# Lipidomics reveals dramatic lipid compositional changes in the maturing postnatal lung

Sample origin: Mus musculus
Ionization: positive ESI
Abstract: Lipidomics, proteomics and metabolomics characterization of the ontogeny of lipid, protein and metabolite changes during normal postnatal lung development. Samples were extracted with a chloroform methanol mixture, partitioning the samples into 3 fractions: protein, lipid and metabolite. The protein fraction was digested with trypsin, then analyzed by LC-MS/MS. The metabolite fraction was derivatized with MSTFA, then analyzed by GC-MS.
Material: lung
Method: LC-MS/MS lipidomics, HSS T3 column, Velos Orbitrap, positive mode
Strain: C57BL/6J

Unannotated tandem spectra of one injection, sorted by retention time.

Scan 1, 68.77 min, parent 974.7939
strong (>30%): 957.7791
medium (5-30%): 625.5348 626.5220 627.5215 628.5290 629.5467 650.5420 651.5306 676.5714 677.5603 939.8710 956.9307
weak (<5%): 647.5516 700.5502

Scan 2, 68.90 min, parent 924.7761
strong (>30%): 577.5260 578.4987 907.7627
medium (5-30%): 576.5302 579.4926 597.5138 600.5157 601.5417 625.5247 626.5243 627.5312 645.4788 669.5106 889.7214

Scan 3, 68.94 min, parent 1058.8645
strong (>30%): 264.2417 356.0373 357.0659 429.1357 505.0540 612.6328 614.6783 630.5790 982.3730 1000.7252 1024.2164 1025.3889 1040.8763 1042.0013

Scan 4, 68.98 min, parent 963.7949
strong (>30%): 601.5554 602.5142 618.5964 928.8140 945.7994 946.7542
medium (5-30%): 600.5051 603.6365 617.5762 642.6369 663.5422 664.5822 665.5497 666.5146

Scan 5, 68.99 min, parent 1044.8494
strong (>30%): 1026.9215
medium (5-30%): 575.4184 601.6790 625.6823 657.4997 665.6947 699.6295 744.4459 811.5968 984.9395 986.7190 1008.9128 1026.3093 1027.7467

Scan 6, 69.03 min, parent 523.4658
strong (>30%): 211.0995 239.1733 523.4590
medium (5-30%): 109.0356 123.0420 137.0416 505.4432
weak (<5%): 111.0725 151.1202 165.1730 183.0040 193.1625 221.1207 267.2373

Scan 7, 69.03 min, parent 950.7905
strong (>30%): 602.5007 603.5138 604.5460 605.5947 933.7618
medium (5-30%): 601.4772 623.4919 627.5483 628.4968 629.4829 650.5270 651.6223 652.5822 932.8069

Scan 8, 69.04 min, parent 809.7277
strong (>30%): 184.0008 497.4246 791.6575
medium (5-30%): 479.4060 495.4633 496.4719 507.5610 515.4856 525.5385 536.4930 553.4952 592.5498 750.5233 792.6255

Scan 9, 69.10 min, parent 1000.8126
strong (>30%): 983.7939
medium (5-30%): 650.5965 651.5620 652.5471 653.5394 700.6091 701.5430 702.5249 703.5667 965.8557
weak (<5%): 654.6246 677.6229 679.5654 982.7963

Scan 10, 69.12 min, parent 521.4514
strong (>30%): 183.0808 265.1798 521.4446
medium (5-30%): 109.0597 121.1052 123.0503 135.0339 211.2022 237.1422 247.1623 257.1569 285.1975 321.2510 447.4115

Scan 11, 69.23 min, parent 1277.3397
strong (>30%): 281.0217 341.0402 355.0936 356.0524 357.0393 429.0806 430.1027 431.1639 503.1381 505.0988
medium (5-30%): 282.0507 415.1312 504.1290 1244.6367

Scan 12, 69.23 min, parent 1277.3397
strong (>30%): 280.9743 340.9134 355.0580 356.0237 429.0063 430.0249 503.0446
medium (5-30%): 282.0557 325.0089 342.1420 415.0742 504.0453 1244.2841 1260.0311

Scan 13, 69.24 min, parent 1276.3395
strong (>30%): 280.9860 340.9903 355.0256 429.0250 503.0637
medium (5-30%): 265.0020 266.9845 324.9373 326.9703 414.9799 577.1860 1243.3392
weak (<5%): 295.0889 369.1189

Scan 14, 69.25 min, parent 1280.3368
strong (>30%): 280.9983 354.9840 356.0024 357.0570 429.1077 430.0047 430.9673 505.2026
medium (5-30%): 282.0088 283.0087 340.9515 431.9990 504.2383 506.1900

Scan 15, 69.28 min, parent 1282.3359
strong (>30%): 281.1201 282.9305 341.0160 355.0830 355.9730 357.0543 358.0594 359.0252 429.0581 431.1140 433.0427 503.1210 505.1609 506.0403

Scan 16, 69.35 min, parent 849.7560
strong (>30%): 549.4902 550.4891 551.5021 552.5108 575.4978 576.4768 577.4992 578.5248 603.5215 604.5487 832.7451
medium (5-30%): 548.4731 574.5187 814.8250

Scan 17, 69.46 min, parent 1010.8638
strong (>30%): 665.6198 950.7540 992.8358 993.8604
medium (5-30%): 227.1419 637.5247 641.4859 723.5902 737.8544 862.6472 953.0051 967.0864 975.9010 979.0195

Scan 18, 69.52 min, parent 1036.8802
strong (>30%): 978.7780 1004.8909 1018.7354 1019.8298
medium (5-30%): 601.6204 633.8515 673.7036 902.3198 905.9248 929.7175 951.7633 960.8346 962.2288 976.8839

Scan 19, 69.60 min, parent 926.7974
strong (>30%): 909.7515
medium (5-30%): 578.5470 579.5979 580.5085 581.5115 600.5247 601.5029 602.5331 626.5175 627.5182 628.5461 629.5220 891.8094 908.7743

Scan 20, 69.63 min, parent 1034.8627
strong (>30%): 1016.8363
medium (5-30%): 266.3315 371.1683 455.3911 551.6157 576.6128 639.5438 836.0349 918.8466 920.6677 923.8394 963.2258 974.7001 1017.9191

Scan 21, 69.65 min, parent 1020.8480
strong (>30%): 985.9183 1002.8368
medium (5-30%): 577.7648 623.5637 627.6207 643.7601 675.5876 701.6288 790.9994 818.2225 960.7714 962.7679 986.7727 1003.8743

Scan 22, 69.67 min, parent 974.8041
strong (>30%): 627.5468 653.5442 957.7618
medium (5-30%): 313.2428 601.5215 625.5910 628.5474 629.5536 651.5774 652.5912 675.5817 701.5571 939.8584
weak (<5%): 342.2996

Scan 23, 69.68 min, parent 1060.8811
strong (>30%): 1002.8354 1042.8453
medium (5-30%): 355.0309 551.4941 563.2848 593.4752 844.5145 846.7489 874.9679 948.0017 967.6154 1001.8337 1016.8409 1019.4158

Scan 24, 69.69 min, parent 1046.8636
strong (>30%): 988.7467 1028.7594
medium (5-30%): 551.6389 623.6592 715.3524 727.7273 895.5050 902.8740 927.7944 953.8649 986.7771 1012.1143 1014.1722 1029.7321

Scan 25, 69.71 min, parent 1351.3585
strong (>30%): 341.0528 355.0302 356.0924 429.0367 430.1237 431.0504
medium (5-30%): 280.9609 324.9930 326.9446 342.9838 357.1203 503.1514 505.1769 1319.3359

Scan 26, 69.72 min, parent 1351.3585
strong (>30%): 340.9789 355.0259 355.9913 429.0924 430.0486 503.1663
medium (5-30%): 280.9772 281.9824 325.0644 326.9668 342.0135 415.1415 504.1399 1318.2482

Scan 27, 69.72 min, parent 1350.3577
strong (>30%): 341.0114 355.0009 429.0684 503.1022
medium (5-30%): 281.0054 325.0370 326.9602 369.1748 415.0021 577.1487 1317.0200
weak (<5%): 651.1685 1094.2720 1095.3597

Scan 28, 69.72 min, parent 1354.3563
strong (>30%): 341.0625 355.0072 356.1040 356.9919 429.0699 430.0355 431.0229 503.1870
medium (5-30%): 342.0259 342.9773 432.0624 504.1792 505.0274 1321.2026

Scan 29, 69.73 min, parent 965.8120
strong (>30%): 930.8291 947.7860 948.7754
medium (5-30%): 603.6018 604.5010 617.5291 618.6147 619.5770 620.5815 628.6604 650.6006 665.5782 666.4971 692.6112

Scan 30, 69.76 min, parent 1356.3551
strong (>30%): 343.0489 355.0894 356.0734 357.0924 359.0671 429.0193 430.2155 431.1239 432.0769 433.0544 433.9429 504.1312 505.1599 1323.2635

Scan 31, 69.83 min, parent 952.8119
strong (>30%): 935.8120
medium (5-30%): 602.5822 603.5873 604.5817 605.5840 606.5859 607.6003 652.5637 653.6028 654.5767 655.6600
weak (<5%): 627.6151 651.5939 917.8265

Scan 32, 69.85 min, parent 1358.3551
strong (>30%): 341.0298 343.0074 355.0276 356.0332 357.0723 358.0499 359.0374 430.1283 431.0807 432.0010 433.0822 434.0552 506.1123 507.1122

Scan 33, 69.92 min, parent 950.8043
strong (>30%): 651.5859 933.7727
medium (5-30%): 601.5449 603.5653 604.5713 605.5867 629.5563 653.5679 677.5686 915.8492
weak (<5%): 575.5391 627.6215 628.5779 934.6398

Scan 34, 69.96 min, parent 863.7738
strong (>30%): 551.4845 863.7817
medium (5-30%): 313.3002 339.3549 507.5015 525.5190 533.4538 550.7552 569.5159 589.5109 590.5624 607.5181 845.7073 846.7709

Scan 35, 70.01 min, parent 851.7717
strong (>30%): 551.5233 552.5288 553.5173 554.5364 576.5265 577.5170 578.5117
medium (5-30%): 550.5101 575.5240 579.5138 580.5184 605.5358 606.5508 834.7717

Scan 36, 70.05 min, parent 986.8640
strong (>30%): 641.6116 665.6045 968.7181 969.7850
medium (5-30%): 355.2834 627.4941 653.5408 657.6330 671.6974 690.7369 853.7509 908.7694 950.9471 951.9225

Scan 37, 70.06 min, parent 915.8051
strong (>30%): 95.0851 109.1010 121.0997 179.9035 189.1598 211.9665 225.8437 237.1624 313.2515 369.9569 461.2597 466.0061 616.5715 908.0540

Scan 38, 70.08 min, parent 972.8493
strong (>30%): 627.6420 651.5384 937.7679 954.8118 955.7672
medium (5-30%): 313.2607 341.4111 575.5869 577.5859 601.5959 625.6407 629.7336 673.5544 919.8804

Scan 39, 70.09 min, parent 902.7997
strong (>30%): 602.5880 603.5646 604.5604 605.5511 885.7955
medium (5-30%): 601.6014 867.8260 884.8910
weak (<5%): 577.5892 578.5387 579.5331 580.5745 629.5737 631.6395

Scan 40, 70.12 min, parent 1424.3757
strong (>30%): 325.0990 341.2551 429.0714
medium (5-30%): 294.8404 325.7943 341.9601 355.3239 415.9459 503.2780 504.0126 577.2047 1387.6693 1391.2601 1391.9935

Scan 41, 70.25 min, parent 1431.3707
strong (>30%): 1431.3788
medium (5-30%): 356.9766 429.1994 430.0500 431.1338 505.2893 507.1549 581.2169
weak (<5%): 1098.8507

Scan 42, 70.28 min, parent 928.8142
strong (>30%): 911.8331
medium (5-30%): 601.6608 602.5817 603.5739 605.6563 627.6201 628.5964 629.5856 630.5715 631.5700 893.8225 910.8596
weak (<5%): 604.5568 912.5009

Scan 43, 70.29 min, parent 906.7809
strong (>30%): 561.5283 889.7642
medium (5-30%): 591.5071 593.5125 609.5403 615.4875 623.5100 624.4788 625.5210 633.5456 647.5831 649.5153 650.5602 871.7485

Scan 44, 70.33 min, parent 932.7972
strong (>30%): 587.5436 611.5248 915.7856
medium (5-30%): 585.5363 613.5568 617.5402 619.5215 633.5158 635.5402 649.5129 651.5380 673.4769 897.8098 915.0513

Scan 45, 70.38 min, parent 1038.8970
strong (>30%): 509.5528 693.6589 913.2833 1003.9935 1020.6932 1021.8163 1023.0780 1038.9088
medium (5-30%): 397.2322 521.7466 551.5143 665.5708 922.7682 1006.8784

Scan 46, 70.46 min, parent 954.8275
strong (>30%): 937.8131
medium (5-30%): 605.5391 607.5569 608.5598 654.5494 655.5486 656.5641 657.5845 919.8130
weak (<5%): 629.6180 631.5610 653.5428 681.5488 936.9969

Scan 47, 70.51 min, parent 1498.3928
strong (>30%): 355.0927 429.0283 1465.3672
medium (5-30%): 341.0569 342.0274 369.1954 503.2570 577.1824 873.2689 1462.9697 1464.3926
weak (<5%): 414.8762 1169.3373 1410.0701

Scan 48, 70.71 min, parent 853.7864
strong (>30%): 552.5593 553.5535 554.5452 578.5684 579.5660 580.5493
medium (5-30%): 551.5748 577.6008 836.7997
weak (<5%): 581.5242

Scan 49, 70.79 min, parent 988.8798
strong (>30%): 706.5535 970.8911 971.7573
medium (5-30%): 313.2181 555.4788 603.6601 654.6281 699.6115 732.6045 765.6924 928.7775 930.7205 935.9493 946.8408

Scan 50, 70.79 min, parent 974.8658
strong (>30%): 625.6512 627.5475 629.6005 653.5743 956.9336 957.8522
medium (5-30%): 313.2991 605.6351 621.5559 655.5746 673.4357 675.5659 817.6206 914.9062

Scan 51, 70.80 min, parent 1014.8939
strong (>30%): 996.8284 997.8165 1014.8911
medium (5-30%): 340.4206 516.4146 565.6566 621.5688 633.6087 669.5154 828.5570 946.0190 954.8876 956.8354 979.4008

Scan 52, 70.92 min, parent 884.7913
strong (>30%): 867.8654
medium (5-30%): 535.5114 537.6410 538.5328 539.5223 561.5166 587.6718 600.5969 610.4667 611.5497 625.6587 626.6112 627.5673 866.8191

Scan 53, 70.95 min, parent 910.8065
strong (>30%): 564.5609 565.5787 893.8201
medium (5-30%): 563.5586 610.5697 611.6218 625.5361 626.5432 627.6116 628.5087 651.6262 652.5613 653.5575 892.9232

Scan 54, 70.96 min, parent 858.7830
strong (>30%): 841.7679
medium (5-30%): 442.3634 509.5852 563.7045 585.6359 592.5031 599.5013 600.5439 601.5478 602.5283 613.6257 840.7632
weak (<5%): 537.6267 627.6132

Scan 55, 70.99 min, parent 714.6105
strong (>30%): 369.3006 697.5865
medium (5-30%): 367.4067 696.5669 698.4360
weak (<5%): 161.0749 215.2222 243.2432 287.2176 515.2216 556.5611 617.7474 656.8363 679.6179

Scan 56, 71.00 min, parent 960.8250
strong (>30%): 943.8147
medium (5-30%): 611.5607 613.5636 615.6481 639.6173 645.6920 687.7032 925.8425 942.9174
weak (<5%): 637.5686 647.7167 651.5316 661.6460 677.6606

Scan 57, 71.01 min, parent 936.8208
strong (>30%): 590.5646 591.5485 919.8112
medium (5-30%): 589.7205 605.5449 606.5626 614.6505 615.6284 637.5446 651.5686 652.5355 653.6438 679.6752 918.7925

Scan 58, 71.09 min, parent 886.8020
strong (>30%): 601.5768 602.5674 630.5916 868.7998 869.8145
medium (5-30%): 289.3317 528.5880 538.5244 546.5881 579.5846 580.5742 603.5636 604.5618 629.5537

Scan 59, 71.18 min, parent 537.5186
strong (>30%): 225.2759 281.1792 297.3194 520.2327
medium (5-30%): 127.1667 141.1737 169.1993 239.1687 263.2438 282.1340 504.0998 505.1872 519.4641 521.2190

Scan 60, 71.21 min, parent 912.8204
strong (>30%): 895.7864
medium (5-30%): 315.1987 316.2443 563.5206 564.5266 565.6202 579.5412 580.5821 613.5900 627.6088 628.5314 655.5751 656.5647 894.8101

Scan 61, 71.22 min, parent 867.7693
strong (>30%): 537.5259 611.5444
medium (5-30%): 287.2018 313.2191 369.2586 551.4895 552.5375 563.5229 585.5170 593.5724 594.5801 625.4963 627.5597 849.7806

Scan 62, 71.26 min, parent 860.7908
strong (>30%): 587.5193 843.7534
medium (5-30%): 537.5537 538.6183 539.5851 561.6010 563.5508 586.6293 589.6396 601.6034 602.6122 603.6230 825.7285 842.8201

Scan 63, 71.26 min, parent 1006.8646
strong (>30%): 989.8525
medium (5-30%): 629.5626 653.5707 657.6287 659.6652 660.6439 661.6315 679.5805 681.5839 683.6232 707.6432 709.6423 733.7041 971.8689

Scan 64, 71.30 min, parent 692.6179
strong (>30%): 369.4285 370.4225 371.3362 675.6812
medium (5-30%): 184.0454 632.5652 674.6022
weak (<5%): 150.1811 260.2675 313.3600 372.2143 520.5487 551.5292 647.3540

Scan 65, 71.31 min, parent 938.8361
strong (>30%): 315.2479 605.5707 606.5829 653.5784 654.5829 655.5474 656.5785 919.8824 920.8743 921.8058
medium (5-30%): 371.3041 681.5789 682.5852 938.8422

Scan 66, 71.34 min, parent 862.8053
strong (>30%): 565.5504 589.5542 845.8219
medium (5-30%): 561.5289 562.6058 563.4904 564.5411 575.5723 577.5428 587.6272 588.5844 606.6127 827.8356 844.7224

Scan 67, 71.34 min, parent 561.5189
strong (>30%): 225.2565 245.1895 263.2783 281.2374 305.2733 307.3491 319.3029 321.3009
medium (5-30%): 121.0704 135.1389 163.1634 175.1798 289.3172 543.4809

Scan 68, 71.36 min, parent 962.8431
strong (>30%): 945.8291
medium (5-30%): 587.6149 589.6367 613.6594 615.6145 617.6621 639.5555 677.5881 927.8804 944.8811
weak (<5%): 611.6188 678.6391 679.7874 704.6479

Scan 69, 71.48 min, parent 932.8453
strong (>30%): 604.5724 605.5813 631.6030 632.6125 633.5852 658.6194 659.6204 915.8187
medium (5-30%): 578.5464 579.5411 603.6017 606.5970 607.5641 630.5937

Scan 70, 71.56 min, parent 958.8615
strong (>30%): 658.6359 659.6287 941.8503
medium (5-30%): 602.5874 603.5671 604.5941 605.5677 631.5927 657.6824 660.6246 661.6138 684.6278 685.6310 923.8611

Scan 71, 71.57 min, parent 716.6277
strong (>30%): 369.2813 575.5707 699.5554
medium (5-30%): 670.6875 698.6310
weak (<5%): 243.1951 460.3812 609.4575 654.6774 658.5310 672.7363 680.4028 681.5890 684.6310

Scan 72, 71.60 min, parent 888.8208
strong (>30%): 603.5195 604.5341 606.5551 870.9012 871.8088
medium (5-30%): 538.5026 539.5114 564.5471 589.5703 605.5466 614.5878 615.6133 631.5817 632.5746

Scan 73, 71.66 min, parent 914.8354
strong (>30%): 630.5879 658.5940 897.8042
medium (5-30%): 563.5754 564.5531 565.5640 601.5507 602.5461 615.5536 629.5685 632.5924 641.6547 657.5635 896.8182

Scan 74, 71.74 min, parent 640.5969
strong (>30%): 297.2260 307.2140 341.2933 367.3161 369.3741 398.3857 622.5106 623.4800
medium (5-30%): 187.0311 281.2226 371.3694 400.2856 580.5975 604.6249

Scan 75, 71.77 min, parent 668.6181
strong (>30%): 369.3083 370.2794 371.2425
medium (5-30%): 650.5311 651.4977

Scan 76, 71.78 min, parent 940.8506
strong (>30%): 923.8722
medium (5-30%): 564.5980 590.5623 591.5903 640.6409 641.6460 655.5918 656.6791 683.6289 684.6348 921.9510 922.8866
weak (<5%): 343.3369 565.6305

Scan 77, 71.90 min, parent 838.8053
strong (>30%): 184.0201 537.5585 563.5007 564.5782 565.5644 820.7378 821.7220
medium (5-30%): 519.5312 538.7350 539.5203 552.5245 578.5076 779.6641 803.5378

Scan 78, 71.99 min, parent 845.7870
strong (>30%): 563.5160 589.5280
medium (5-30%): 183.9646 321.2296 577.5065 603.5342 827.7311
weak (<5%): 537.6549 564.3824 828.8129

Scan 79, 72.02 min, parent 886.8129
strong (>30%): 565.5597 629.5309 869.7697
medium (5-30%): 585.5879 587.6207 601.5088 613.5828 627.6046 868.8635
weak (<5%): 287.2042 563.4932 589.5090 599.6006 630.4921

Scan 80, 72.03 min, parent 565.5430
strong (>30%): 141.1172 155.0864 169.1078 225.1566 281.2651 282.2495 290.2220 291.2602 297.2524 307.3139 308.2744 309.2891 370.9495 547.5851

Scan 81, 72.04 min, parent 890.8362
strong (>30%): 591.5354 617.6451 873.8696
medium (5-30%): 551.6259 564.6219 565.5451 577.6379 589.5865 590.5941 593.6067 603.5555 616.6177 872.6965 890.8401

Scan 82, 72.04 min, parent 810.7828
strong (>30%): 183.9904 537.5076
medium (5-30%): 185.0018 427.4774 551.6139 751.6082 752.6390 792.5776 793.7336
weak (<5%): 511.4877 538.4189 555.4282 669.6830 750.4294

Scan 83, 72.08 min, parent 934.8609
strong (>30%): 578.5460 579.5288 606.5774 607.6018 632.6074 633.6034 634.6166 635.5975 660.6320 661.5938 917.8309
medium (5-30%): 577.5543 605.6073 659.6838

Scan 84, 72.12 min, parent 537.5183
strong (>30%): 225.1768 281.2716 504.1623 519.3692 520.1744
medium (5-30%): 127.0984 141.1345 183.1029 239.1340 263.2572 282.0845 297.2942 505.1223 521.1609

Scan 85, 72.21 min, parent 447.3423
strong (>30%): 141.0273 289.0532
medium (5-30%): 85.0809 99.0615 148.9758 307.1350 431.1162
weak (<5%): 429.3009

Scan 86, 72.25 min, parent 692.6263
strong (>30%): 369.3311
medium (5-30%): 184.0466 370.3563 674.5550 675.6750
weak (<5%): 367.4098

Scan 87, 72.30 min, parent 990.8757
strong (>30%): 645.6124 973.8837 990.8638
medium (5-30%): 623.4467 624.5859 705.5751 706.6362 707.6864 708.5571 710.6395 717.6299 733.7114 734.6853 972.9562

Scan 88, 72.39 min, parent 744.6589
strong (>30%): 184.0716
medium (5-30%): 220.1219 251.1822 267.8848 345.6529 391.8868 599.9062 603.5337 628.2595
weak (<5%): 457.9912 458.0108

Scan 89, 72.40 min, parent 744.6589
strong (>30%): 369.2871 603.5587 727.6021
medium (5-30%): 184.1793 726.5417
weak (<5%): 488.4169 604.4856 685.0986 686.7256 709.3865 714.6500

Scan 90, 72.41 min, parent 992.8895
strong (>30%): 975.9043
medium (5-30%): 643.7085 645.6487 647.6301 693.7238 974.9230
weak (<5%): 646.8987 671.7811 673.7737 695.7739 707.7235 719.8055 735.7566 957.9355

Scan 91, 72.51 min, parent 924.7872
strong (>30%): 577.5372 579.5687 603.5682 651.5446 907.8007
medium (5-30%): 313.2417 578.5601 593.6442 594.6028 623.4871 625.5317 627.5604 889.8569 907.0919
